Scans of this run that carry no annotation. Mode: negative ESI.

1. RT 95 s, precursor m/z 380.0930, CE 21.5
[335.0955,79]
[334.1659,27]
[278.0247,17]
[239.2620,14]
[144.9220,81]
[116.9271,100]
[115.9192,54]
[110.8624,14]
[100.9319,19]
[86.8859,14]
[63.0355,14]

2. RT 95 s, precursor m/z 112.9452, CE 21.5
[70.1678,2]
[68.9942,100]

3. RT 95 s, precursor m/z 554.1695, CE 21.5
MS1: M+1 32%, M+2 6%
[200.8584,1]
[158.9743,100]
[115.9193,28]
[100.9321,14]
[99.9248,2]
[69.9051,6]

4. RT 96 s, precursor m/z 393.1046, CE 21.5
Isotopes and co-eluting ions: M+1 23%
[393.1009,29]
[375.1239,3]
[362.2440,2]
[334.1678,3]
[313.1460,11]
[308.0741,2]
[180.8895,100]
[161.8465,2]
[157.1773,2]
[116.9272,25]
[116.8381,2]
[115.9193,6]
[53.9101,2]

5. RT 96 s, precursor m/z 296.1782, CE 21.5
[296.1799,100]
[278.2206,3]
[200.8583,4]
[189.2393,1]
[157.8015,1]
[152.0474,1]
[111.0429,1]
[69.9754,14]
[58.0148,1]

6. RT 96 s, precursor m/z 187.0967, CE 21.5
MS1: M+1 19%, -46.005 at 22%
[187.0966,100]
[158.8927,6]
[143.8984,7]
[142.9276,8]
[125.0960,47]
[115.9191,7]
[113.9246,32]
[106.0406,5]
[99.9240,21]
[98.9375,10]
[97.9295,6]
[76.8887,5]

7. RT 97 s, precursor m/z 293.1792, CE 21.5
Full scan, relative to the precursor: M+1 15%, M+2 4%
[293.1792,100]
[96.9592,1]

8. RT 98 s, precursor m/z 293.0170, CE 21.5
[96.9591,100]

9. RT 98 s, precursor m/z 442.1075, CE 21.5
[398.1190,5]
[396.1913,6]
[336.1746,11]
[334.1671,6]
[294.1825,7]
[293.1791,100]
[162.8808,2]
[133.0363,2]
[115.0129,2]
[112.8934,2]
[74.0956,2]

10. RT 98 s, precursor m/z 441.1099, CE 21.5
[395.1914,36]
[395.1072,6]
[349.0988,8]
[342.8159,4]
[335.1718,100]
[334.1660,17]
[293.2125,5]
[293.1792,88]
[154.8944,13]
[153.1996,3]
[144.9234,3]
[115.9193,4]
[112.8958,3]
[99.0073,10]
[88.0130,3]

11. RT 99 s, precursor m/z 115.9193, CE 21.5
[115.9193,100]
[99.9243,10]
[71.0690,2]

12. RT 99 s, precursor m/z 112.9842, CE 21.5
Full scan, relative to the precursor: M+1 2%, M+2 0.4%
[112.9841,9]
[70.8181,2]
[68.9942,100]

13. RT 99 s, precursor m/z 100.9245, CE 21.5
[100.9642,1]
[100.9321,100]
[100.9245,39]
[99.9243,36]

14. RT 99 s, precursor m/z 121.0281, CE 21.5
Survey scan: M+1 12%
[121.0281,100]
[102.9975,1]
[99.9199,1]
[71.0360,5]
[65.0853,1]

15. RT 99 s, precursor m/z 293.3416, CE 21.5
[96.9592,100]

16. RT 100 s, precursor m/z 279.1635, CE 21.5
[279.1633,100]
[220.1680,4]
[219.0136,5]
[173.0077,12]
[129.0179,47]
[111.0070,7]
[99.0072,14]
[92.9342,3]
[85.0277,11]
[68.9643,3]

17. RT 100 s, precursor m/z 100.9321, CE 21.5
[100.9321,100]
[100.9245,37]
[100.8988,1]
[99.9243,33]

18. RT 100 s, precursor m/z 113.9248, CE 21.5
[113.9248,100]
[97.9297,11]
[76.0888,1]
[69.9975,16]
[68.9942,19]

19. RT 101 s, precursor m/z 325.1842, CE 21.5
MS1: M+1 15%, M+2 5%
[325.1842,100]
[307.2267,1]
[238.8234,1]
[199.0275,1]
[183.0114,1]
[164.7982,1]

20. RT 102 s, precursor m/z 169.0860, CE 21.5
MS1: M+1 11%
[169.0860,23]
[125.0957,100]
[71.0487,3]
[70.8935,3]
[70.8898,21]

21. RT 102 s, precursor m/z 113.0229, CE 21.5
[70.8912,1]
[68.9942,100]

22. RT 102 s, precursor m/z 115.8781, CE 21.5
[115.8810,6]
[99.9243,100]

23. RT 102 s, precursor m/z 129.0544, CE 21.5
[129.0544,47]
[99.9244,100]
[97.9297,36]
[85.0279,48]
[84.9374,37]

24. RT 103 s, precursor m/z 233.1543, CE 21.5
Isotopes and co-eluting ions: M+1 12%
[233.1544,100]
[188.9416,1]
[129.0179,1]
[99.0071,1]
[83.0489,1]

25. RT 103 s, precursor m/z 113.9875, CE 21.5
[113.9876,16]
[97.9298,65]
[69.9976,91]
[68.9942,100]

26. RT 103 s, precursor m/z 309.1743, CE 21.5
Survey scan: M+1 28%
[309.1738,100]
[297.1770,2]
[291.1967,7]
[265.2186,2]
[185.1180,3]
[171.1018,4]
[155.1060,4]
[64.9606,2]

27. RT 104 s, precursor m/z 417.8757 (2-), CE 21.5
[516.2199,11]
[459.1768,11]
[371.2346,51]
[317.0186,11]
[282.7668,12]
[200.8583,55]
[199.8498,100]
[198.8274,11]
[144.7762,11]
[99.4616,11]
[96.9961,9]
[71.2169,20]
[71.2136,32]
[71.2088,13]
[71.2068,12]
[65.1615,10]
[58.9205,11]

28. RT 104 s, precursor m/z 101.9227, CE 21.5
[101.9225,35]
[99.9243,100]
[83.9293,1]

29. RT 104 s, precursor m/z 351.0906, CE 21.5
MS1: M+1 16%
[253.0485,4]
[131.9143,100]
[99.9241,27]
[64.9151,4]

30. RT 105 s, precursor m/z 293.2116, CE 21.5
[96.9581,100]

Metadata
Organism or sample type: Solanum lycopersicum
Mass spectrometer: Thermo Q Exactive Plus Orbitrap
Treatment: hypoxia (48 h waterlogging)
Strain: Moneymaker
Method: C30 reversed phase, negative mode
Extract: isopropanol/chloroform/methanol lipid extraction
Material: roots
Project: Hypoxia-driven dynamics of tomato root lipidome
